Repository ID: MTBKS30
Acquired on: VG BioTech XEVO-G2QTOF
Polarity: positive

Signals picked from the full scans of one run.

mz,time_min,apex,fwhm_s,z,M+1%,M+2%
648.293,4.55,6.7e2,1,-,-,-
626.158,4.56,6.3e2,1,-,-,-
491.176,4.56,7.3e2,1,1,34,-
779.270,4.56,5.4e2,1,-,-,-
666.250,4.56,1.2e3,1,-,-,-
527.201,4.56,1.0e3,1,-,-,-
493.131,4.56,5.3e2,1,-,-,-
628.250,4.56,5.2e2,1,-,-,-
416.258,4.56,1.0e3,1,-,-,-
510.180,4.56,6.2e2,2,-,-,-
664.194,4.56,5.9e2,1,-,-,-
664.220,4.57,6.9e2,1,-,-,-
691.224,4.57,1.6e3,1,-,-,-
679.237,4.57,7.8e2,1,-,-,-
1337.403,4.57,6.8e2,1,1,43,-
434.120,4.57,6.8e2,1,-,-,-
631.214,4.57,1.3e3,1,-,-,-
606.254,4.57,5.6e2,1,-,-,-
651.208,4.57,1.6e3,1,-,-,-
660.232,4.57,5.3e2,1,1,35,-
1019.400,4.57,7.9e2,0,-,-,-
677.262,4.57,6.9e2,2,-,-,-
163.038,4.57,5.1e2,4,-,-,-
416.264,4.57,8.9e2,1,-,-,-
693.276,4.58,7.4e2,0,-,-,-
527.183,4.58,1.4e3,1,-,-,-
535.108,4.58,1.2e3,3,-,-,-
664.203,4.58,9.6e2,1,1,51,32
652.232,4.58,1.2e3,1,-,-,-
535.100,4.58,1.1e3,1,-,-,-
660.247,4.59,6.7e2,1,-,-,-
835.279,4.59,1.1e3,3,-,-,-
664.214,4.59,8.8e2,1,-,-,-
546.209,4.59,5.2e2,1,-,-,-
563.206,4.60,6.2e2,1,-,-,-
694.254,4.60,1.4e3,2,1,33,-
652.247,4.60,6.7e2,1,-,-,-
707.243,4.61,9.6e2,1,-,-,-
563.186,4.61,5.9e2,1,-,-,-
158.962,4.61,1.3e3,7,-,-,-
637.239,4.61,5.6e2,1,1,50,-
449.098,4.61,9.0e2,1,-,-,-
622.226,4.61,7.3e2,1,-,-,-
677.239,4.61,5.4e2,1,-,-,-
602.247,4.61,8.0e2,2,-,-,-
664.220,4.61,5.9e2,1,-,-,-
622.235,4.62,5.2e2,2,-,-,-
636.257,4.62,1.1e3,1,-,-,-
186.957,4.62,5.3e2,3,-,-,-
110.020,4.62,5.8e2,7,-,-,-
651.223,4.63,1.5e3,1,-,-,-
678.254,4.63,1.1e3,2,-,-,-
527.199,4.63,1.1e3,2,-,-,-
433.110,4.63,8.5e2,2,-,-,-
636.234,4.63,7.6e2,2,-,-,-
604.247,4.63,6.5e2,1,-,-,-
163.039,4.63,6.1e2,3,-,-,-
665.375,4.63,5.6e2,2,-,-,-
834.252,4.63,5.2e2,1,-,-,-
588.257,4.64,1.1e3,1,-,-,-
481.221,4.64,6.8e2,2,-,-,-
177.055,4.64,5.9e2,4,-,-,-
778.266,4.64,8.4e2,1,-,-,-
423.101,4.64,5.2e2,2,-,-,-
620.256,4.64,1.2e3,1,-,-,-
707.242,4.64,6.1e2,1,-,-,-
119.086,4.64,7.4e2,2,-,-,-
645.250,4.64,6.7e2,1,-,-,-
542.254,4.64,5.3e2,2,-,-,-
565.117,4.64,7.7e2,2,-,-,-
481.214,4.64,7.2e2,1,-,-,-
111.020,4.64,6.3e2,1,-,-,-
602.241,4.64,6.1e2,1,-,-,-
618.231,4.64,5.8e2,2,-,-,-
636.262,4.65,7.0e2,1,-,-,-
652.213,4.65,6.0e2,2,-,-,-
644.252,4.65,1.8e3,2,-,-,-
836.277,4.65,6.3e2,2,-,-,-
705.210,4.65,1.1e3,1,-,-,-
605.249,4.65,8.0e2,2,-,-,-
662.260,4.65,7.4e2,2,-,-,-
777.256,4.65,1.5e3,2,-,-,-
588.272,4.65,7.5e2,1,-,-,-
652.233,4.65,1.5e3,2,1,30,-
509.198,4.65,5.9e2,1,-,-,-
635.219,4.66,1.3e3,3,-,-,-
605.271,4.66,8.4e2,2,-,-,-
778.263,4.66,6.3e2,1,-,-,-
645.258,4.66,5.1e2,1,-,-,-
777.269,4.66,7.6e2,1,-,-,-
626.166,4.66,5.9e2,1,-,-,-
1274.331,4.67,6.0e2,1,1,31,-
644.261,4.67,8.6e2,2,-,-,-
528.204,4.67,6.3e2,1,1,56,-
1275.360,4.67,6.1e2,1,-,-,-
1285.336,4.67,5.5e2,1,-,-,-
1274.414,4.67,7.6e2,1,-,-,-
464.120,4.68,6.1e2,1,-,-,-
528.192,4.68,1.1e3,3,1,20,-
590.277,4.68,8.4e2,2,-,-,-
